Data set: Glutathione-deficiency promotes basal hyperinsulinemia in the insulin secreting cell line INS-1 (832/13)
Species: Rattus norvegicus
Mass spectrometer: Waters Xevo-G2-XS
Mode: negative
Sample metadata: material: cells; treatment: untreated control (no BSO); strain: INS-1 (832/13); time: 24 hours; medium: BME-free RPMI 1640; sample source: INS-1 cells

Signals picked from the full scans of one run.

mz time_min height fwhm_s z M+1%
232.925 0.10 7.1e4 17 - -
221.031 0.11 5.7e3 2 - -
278.941 0.13 6.9e3 9 - -
234.920 0.15 7.4e3 3 - -
267.063 0.17 6.1e3 6 - -
267.067 0.20 6.3e3 2 - -
221.028 0.21 5.8e3 18 - -
501.133 0.22 4.9e3 5 1 31
305.081 0.23 8.6e3 4 1 27
234.920 0.26 6.8e3 3 - -
267.067 0.26 6.6e3 4 - -
278.937 0.27 6.4e3 1 - -
248.970 0.28 1.5e4 3 - -
351.249 0.30 5.9e3 17 - -
387.154 0.35 9.0e3 2 1 27
98.948 0.36 1.8e4 2 - -
433.138 0.36 6.5e3 1 - -
489.272 0.36 1.3e4 3 1 29
100.945 0.36 5.2e3 2 - -
757.390 0.37 6.0e3 2 1 45
232.925 0.37 6.3e4 9 - -
277.019 0.37 5.7e3 1 - -
217.016 0.37 5.5e3 2 - -
155.143 0.37 4.8e3 1 - -
203.001 0.38 1.2e4 2 1 10
478.200 0.38 8.8e3 4 1 33
168.988 0.38 7.6e3 2 - -
347.314 0.38 3.5e4 1 - -
324.973 0.38 2.4e4 1 1 6
369.326 0.38 2.0e4 1 - -
412.966 0.38 5.9e3 2 - -
335.225 0.39 4.1e4 2 1 17
226.018 0.39 3.6e4 2 - -
349.242 0.39 2.6e4 2 1 16
377.069 0.39 2.2e4 2 - -
377.272 0.39 1.1e4 2 - -
433.214 0.39 7.9e3 2 1 35
375.256 0.39 7.6e3 2 - -
363.254 0.39 7.0e3 2 - -
201.021 0.39 6.4e3 2 - -
477.292 0.39 5.5e3 3 - -
227.001 0.39 6.6e4 2 - -
294.180 0.39 6.0e4 3 - -
351.221 0.39 4.7e4 2 1 16
187.256 0.39 3.9e4 2 - -
107.049 0.39 3.9e4 2 1 8
222.076 0.39 2.4e4 1 - -
421.433 0.39 2.0e4 1 - -
147.043 0.39 1.1e4 2 1 12
224.055 0.39 6.1e3 2 - -
323.189 0.40 4.2e4 2 1 16
661.438 0.40 1.1e4 1 1 40
550.280 0.40 9.6e3 2 - -
79.956 0.40 5.8e3 2 - -
410.273 0.40 4.8e3 2 - -
395.250 0.41 6.5e4 1 - -
265.443 0.41 4.1e4 1 - -
96.958 0.41 2.0e4 2 - -
533.290 0.41 1.9e4 2 - -
404.218 0.41 1.5e4 2 1 30
547.306 0.41 1.4e4 2 1 33
451.310 0.41 1.2e4 1 1 22
469.305 0.41 8.4e3 1 - -
505.296 0.41 8.3e3 2 1 30
449.292 0.41 6.1e3 2 - -
461.272 0.41 5.1e3 2 - -
367.221 0.41 5.4e4 1 1 15
541.268 0.41 1.8e4 1 1 26
555.284 0.41 1.3e4 2 1 32
558.258 0.41 9.6e3 2 1 29
424.282 0.41 7.1e3 1 - -
263.129 0.41 6.6e3 2 - -
253.084 0.41 6.1e3 3 - -
513.277 0.41 5.8e3 2 - -
961.577 0.41 5.1e3 1 1 57
457.253 0.42 4.9e4 2 1 37
439.272 0.42 3.2e4 2 1 18
328.990 0.42 9.0e3 2 1 13
453.288 0.42 8.7e3 2 1 24
437.259 0.42 6.7e3 1 - -
209.084 0.42 3.0e4 2 - -
411.242 0.42 2.9e4 2 1 20
479.284 0.42 1.8e4 4 1 33
223.036 0.42 7.7e3 2 - -
182.009 0.42 6.7e3 2 - -
459.230 0.43 2.5e4 1 1 27
314.973 0.43 6.8e3 2 - -
212.491 0.43 6.6e3 3 - -
497.310 0.43 5.0e3 2 - -
126.904 0.43 3.9e4 2 - -
483.299 0.43 2.5e4 2 1 24
195.069 0.43 1.3e4 2 - -
229.017 0.43 5.4e3 2 - -
366.143 0.43 4.8e3 4 - -
339.541 0.44 6.6e4 1 - -
340.538 0.44 3.5e4 1 - -
342.200 0.44 1.8e4 2 1 8
455.267 0.44 1.6e4 2 - -
597.391 0.44 5.2e3 2 - -
495.333 0.44 4.9e3 2 - -
407.187 0.44 4.5e4 2 1 20
213.963 0.44 3.7e4 2 - -
346.037 0.44 2.7e4 2 - -
687.375 0.44 2.4e4 1 - -
410.160 0.44 1.0e4 2 - -
359.144 0.44 6.3e3 2 1 21
673.362 0.45 5.1e4 2 1 34
417.211 0.45 5.0e4 1 - -
327.514 0.45 4.2e4 2 - -
475.265 0.45 3.8e4 1 1 28
249.148 0.45 2.7e4 2 - -
328.701 0.45 1.5e4 1 - -
527.325 0.45 1.4e4 1 - -
403.197 0.45 8.5e3 2 - -
252.800 0.45 7.8e3 3 - -
523.183 0.45 4.9e3 1 - -
541.340 0.45 4.6e3 1 - -
481.298 0.45 6.5e4 3 1 25
312.497 0.45 6.3e4 2 - -
659.343 0.45 5.9e4 2 1 34
393.171 0.45 5.7e4 2 1 19
513.309 0.45 4.5e4 2 1 22
645.325 0.45 4.1e4 2 1 34
313.490 0.45 1.9e4 1 - -
167.037 0.45 1.0e4 3 - -
314.645 0.45 9.9e3 1 - -
499.293 0.45 9.6e3 2 1 32
272.120 0.45 8.6e3 3 - -
345.130 0.45 5.6e3 3 - -
485.279 0.46 6.9e4 2 1 20
297.469 0.46 6.4e4 2 - -
230.012 0.46 4.9e4 2 1 9
379.157 0.46 3.4e4 2 1 17
119.048 0.46 2.4e4 1 - -
631.309 0.46 2.0e4 1 1 36
287.143 0.46 1.8e4 2 2 29
489.275 0.46 1.7e4 2 1 46
351.162 0.46 9.5e3 1 1 21
277.141 0.46 8.5e3 2 - -
396.146 0.46 7.0e3 2 - -
197.998 0.46 5.2e3 3 - -
298.327 0.46 4.3e4 2 - -
298.469 0.46 2.9e4 1 - -
365.140 0.46 2.5e4 3 - -
337.185 0.46 2.3e4 3 1 18
269.085 0.46 2.0e4 1 - -
299.326 0.46 1.2e4 1 - -
617.295 0.46 5.5e3 1 - -
557.336 0.47 2.6e4 2 1 28
1197.765 0.47 2.2e4 2 1 82
211.134 0.47 1.6e4 2 - -
281.141 0.47 1.3e4 2 - -
895.562 0.47 9.1e3 2 1 56
571.349 0.47 8.8e3 2 1 31
239.997 0.47 5.4e3 1 - -
937.584 0.47 6.2e4 2 1 50
323.168 0.47 6.1e4 3 1 16
353.181 0.47 2.9e4 2 1 23
1189.763 0.47 2.9e4 2 1 74
867.533 0.47 1.7e4 2 1 46
843.530 0.47 1.4e4 2 1 44
869.546 0.47 1.1e4 2 1 48
839.496 0.47 9.8e3 1 1 51
543.055 0.47 5.9e3 3 - -
543.318 0.47 5.5e3 2 - -
1119.717 0.47 4.6e3 2 - -
309.155 0.48 4.7e4 3 1 17
564.345 0.48 4.1e4 2 1 31
529.305 0.48 4.1e4 2 - -
1135.715 0.48 1.9e4 1 1 63
987.620 0.48 1.9e4 2 1 57
112.984 0.48 1.5e4 2 - -
819.532 0.48 1.3e4 2 1 46
1133.699 0.48 1.2e4 2 1 81
961.610 0.48 1.1e4 2 1 67
841.515 0.48 9.3e3 2 1 46
985.604 0.48 8.7e3 2 1 70
641.090 0.48 8.3e3 2 - -
409.310 0.48 7.9e3 1 - -
653.302 0.48 7.7e3 1 - -
641.315 0.48 7.0e3 2 - -
815.497 0.48 5.7e3 2 - -
363.220 0.48 5.7e3 1 - -
817.512 0.48 5.2e3 2 - -
951.581 0.48 4.9e3 1 - -
491.338 0.48 5.5e4 2 1 36
236.095 0.48 2.9e4 2 - -
433.261 0.48 2.6e4 1 - -
711.445 0.48 1.5e4 2 1 44
449.293 0.48 1.3e4 2 1 27
821.543 0.48 1.1e4 2 1 41
929.578 0.48 1.1e4 2 1 68
833.517 0.48 9.0e3 2 1 72
791.502 0.48 8.6e3 2 1 45
559.086 0.48 7.6e3 1 - -
459.327 0.48 7.4e3 2 1 41
1149.695 0.48 7.2e3 2 - -
461.052 0.48 6.6e3 2 - -
559.308 0.48 5.2e3 1 - -
387.033 0.49 4.1e4 2 1 22
295.136 0.49 3.3e4 2 1 16
793.513 0.49 3.0e4 2 1 36
241.054 0.49 2.9e4 1 - -
274.126 0.49 2.2e4 2 2 23
601.360 0.49 1.6e4 2 1 32
859.534 0.49 1.1e4 2 1 53
548.063 0.49 9.2e3 1 - -
569.244 0.49 6.3e3 2 - -
615.373 0.49 5.6e3 2 - -
497.292 0.49 5.2e3 3 - -
413.220 0.49 4.7e3 2 - -
114.934 0.49 4.7e3 10 - -
264.067 0.49 3.3e4 2 - -
875.530 0.49 3.2e4 2 1 48
305.031 0.49 2.8e4 2 1 21
165.040 0.49 2.4e4 2 - -
196.993 0.49 2.0e4 3 - -
489.275 0.49 2.0e4 2 1 24
119.015 0.49 1.4e4 4 - -
435.346 0.49 9.7e3 2 - -
805.479 0.49 9.2e3 1 - -
293.178 0.49 8.0e3 7 - -
456.142 0.49 6.3e3 2 - -
766.485 0.49 5.4e3 2 - -
521.273 0.49 5.1e3 3 - -
233.153 0.50 6.5e4 2 - -
475.261 0.50 2.8e4 2 - -
807.493 0.50 2.6e4 1 1 42
873.516 0.50 2.4e4 2 1 55
207.139 0.50 2.0e4 2 - -
223.133 0.50 1.6e4 2 - -
739.465 0.50 1.6e4 2 1 37
836.556 0.50 1.2e4 1 1 54
254.908 0.50 1.2e4 3 - -
737.451 0.50 8.4e3 2 1 41
574.333 0.50 5.5e3 2 - -
447.063 0.50 5.2e3 1 - -
677.404 0.50 5.7e4 1 1 35
447.382 0.50 4.8e4 2 1 25
208.097 0.50 4.5e4 2 1 13
205.159 0.50 3.4e4 1 - -
227.038 0.50 2.8e4 3 - -
307.158 0.50 2.8e4 1 - -
445.368 0.50 2.4e4 2 - -
446.375 0.50 2.4e4 2 - -
297.046 0.50 2.2e4 2 - -
810.543 0.50 1.7e4 1 1 51
813.565 0.50 1.4e4 2 1 79
645.387 0.50 1.0e4 2 - -
693.396 0.50 9.0e3 1 - -
838.574 0.50 8.9e3 1 - -
406.234 0.50 8.5e3 1 - -
267.067 0.50 6.9e3 6 - -
171.980 0.50 6.4e3 2 - -
781.470 0.50 6.2e3 2 - -
305.213 0.50 5.9e3 1 - -
780.470 0.50 5.7e3 2 - -
389.014 0.50 5.4e3 1 - -
357.013 0.50 4.7e3 2 - -
329.379 0.51 6.6e4 1 - -
365.022 0.51 6.2e4 2 1 14
727.443 0.51 5.5e4 1 1 38
388.355 0.51 5.3e4 1 - -
211.132 0.51 4.2e4 1 - -
786.547 0.51 2.7e4 1 1 42
327.170 0.51 2.5e4 2 1 19
404.148 0.51 2.4e4 4 - -
152.984 0.51 2.0e4 2 - -
373.045 0.51 1.8e4 1 - -
691.398 0.51 1.7e4 2 - -
461.364 0.51 1.7e4 2 1 33
289.033 0.51 1.6e4 1 - -
725.428 0.51 1.6e4 2 - -
709.434 0.51 1.3e4 3 1 41
368.171 0.51 1.2e4 1 - -
314.078 0.51 1.1e4 1 - -
219.175 0.51 9.7e3 1 - -
402.133 0.51 9.6e3 3 - -
701.423 0.51 7.6e3 2 1 51
419.354 0.51 6.1e3 1 - -
84.950 0.52 5.9e4 3 - -
830.571 0.52 4.3e4 2 1 41
828.556 0.52 3.7e4 2 1 48
852.557 0.52 2.5e4 2 - -
826.543 0.52 2.5e4 2 1 48
854.572 0.52 2.4e4 2 1 50
372.160 0.52 1.9e4 3 1 29
617.357 0.52 1.6e4 2 - -
191.106 0.52 1.3e4 2 - -
361.179 0.52 1.2e4 2 - -
856.584 0.52 1.0e4 2 - -
798.544 0.52 6.3e3 1 - -
291.199 0.52 6.2e3 3 - -
306.169 0.52 5.6e3 2 - -
181.990 0.52 4.9e3 3 - -
194.080 0.52 5.8e4 2 - -
224.027 0.52 3.9e4 2 - -
396.226 0.52 3.8e4 2 1 23
149.008 0.52 3.5e4 2 - -
434.266 0.52 2.0e4 3 - -
395.243 0.52 2.0e4 3 - -
359.166 0.52 1.8e4 2 1 29
299.026 0.52 1.5e4 2 - -
802.542 0.52 1.4e4 2 - -
689.414 0.52 6.2e3 2 - -
139.006 0.52 5.3e3 2 - -
358.239 0.54 6.9e4 2 - -
311.297 0.54 6.3e4 2 1 16
355.193 0.54 3.8e4 3 1 19
463.272 0.54 3.5e4 3 - -
599.358 0.54 3.3e4 2 - -
534.487 0.54 3.0e4 2 - -
481.298 0.54 2.0e4 2 - -
381.112 0.54 1.0e4 3 - -
661.383 0.54 9.8e3 2 - -
451.451 0.54 6.4e3 2 - -
206.027 0.54 2.6e4 1 - -
561.485 0.54 2.2e4 2 - -
275.168 0.54 1.9e4 3 1 20
367.356 0.54 1.8e4 2 - -
459.318 0.54 1.6e4 4 - -
96.958 0.54 1.5e4 4 - -
729.535 0.54 1.4e4 1 1 47
483.312 0.54 1.2e4 1 - -
463.378 0.54 1.1e4 3 - -
242.107 0.54 9.6e3 2 - -
379.281 0.54 7.5e3 2 - -
413.195 0.54 7.1e3 2 - -
496.246 0.54 7.0e3 4 - -
601.480 0.54 5.1e3 2 - -
256.525 0.55 3.2e4 1 - -
597.392 0.55 2.4e4 1 1 32
323.219 0.55 2.1e4 3 - -
295.263 0.55 1.3e4 3 1 21
124.989 0.55 1.1e4 2 - -
701.503 0.55 9.9e3 1 1 50
449.255 0.55 9.2e3 3 - -
266.080 0.55 9.0e3 9 - -
345.277 0.55 7.8e3 2 - -
181.024 0.55 6.9e3 8 - -
837.543 0.55 6.8e3 2 - -
401.230 0.55 6.5e3 3 - -
169.085 0.55 6.3e3 2 - -
453.357 0.55 6.0e3 1 - -
188.984 0.55 5.5e3 2 - -
669.372 0.55 5.0e3 2 - -
437.251 0.55 4.9e3 2 - -
337.192 0.55 3.3e4 2 - -
435.240 0.55 2.8e4 3 - -
211.097 0.55 2.6e4 3 - -
154.063 0.55 2.6e4 2 - -
366.170 0.55 1.8e4 1 - -
289.085 0.55 1.6e4 2 - -
167.106 0.55 1.4e4 3 - -
279.231 0.55 1.4e4 2 - -
319.226 0.55 1.3e4 2 - -
811.523 0.55 1.3e4 2 1 48
272.096 0.55 9.4e3 3 - -
501.319 0.55 8.0e3 3 - -
139.038 0.55 6.9e3 1 - -
432.285 0.55 6.4e3 2 - -
705.409 0.55 6.4e3 1 - -
125.097 0.55 6.0e3 2 - -
667.533 0.55 5.2e3 2 - -
809.509 0.55 5.1e3 2 1 47
165.040 0.56 3.4e4 1 - -
325.313 0.56 1.6e4 3 1 33
246.007 0.56 1.0e4 4 - -
300.087 0.56 9.2e3 2 - -
797.509 0.56 8.1e3 2 - -
398.138 0.56 5.4e3 1 - -
471.230 0.56 5.3e3 1 - -
373.200 0.56 5.1e3 2 - -
615.354 0.56 5.4e4 1 1 35
196.024 0.56 2.7e4 2 - -
457.249 0.56 2.2e4 2 - -
495.243 0.56 2.0e4 4 - -
269.128 0.56 1.9e4 3 - -
653.302 0.56 1.3e4 1 - -
183.011 0.56 1.3e4 2 - -
235.074 0.56 1.1e4 4 - -
397.107 0.56 9.8e3 2 - -
593.161 0.56 8.3e3 2 1 39
467.212 0.57 2.9e4 3 - -
136.015 0.57 1.9e4 1 - -
317.248 0.57 1.6e4 2 - -
251.201 0.57 1.3e4 2 - -
105.016 0.57 1.1e4 1 - -
1024.697 0.57 6.9e3 2 1 63
144.045 0.57 4.9e4 2 1 10
313.149 0.57 4.1e4 2 1 17
138.019 0.57 4.0e4 1 - -
429.079 0.57 3.0e4 2 - -
119.975 0.57 3.0e4 3 - -
154.946 0.57 2.4e4 2 - -
172.956 0.57 2.0e4 2 - -
196.993 0.57 9.6e3 2 - -
639.300 0.57 7.0e3 2 - -
998.691 0.57 5.2e3 1 - -
1066.712 0.57 5.1e3 1 - -
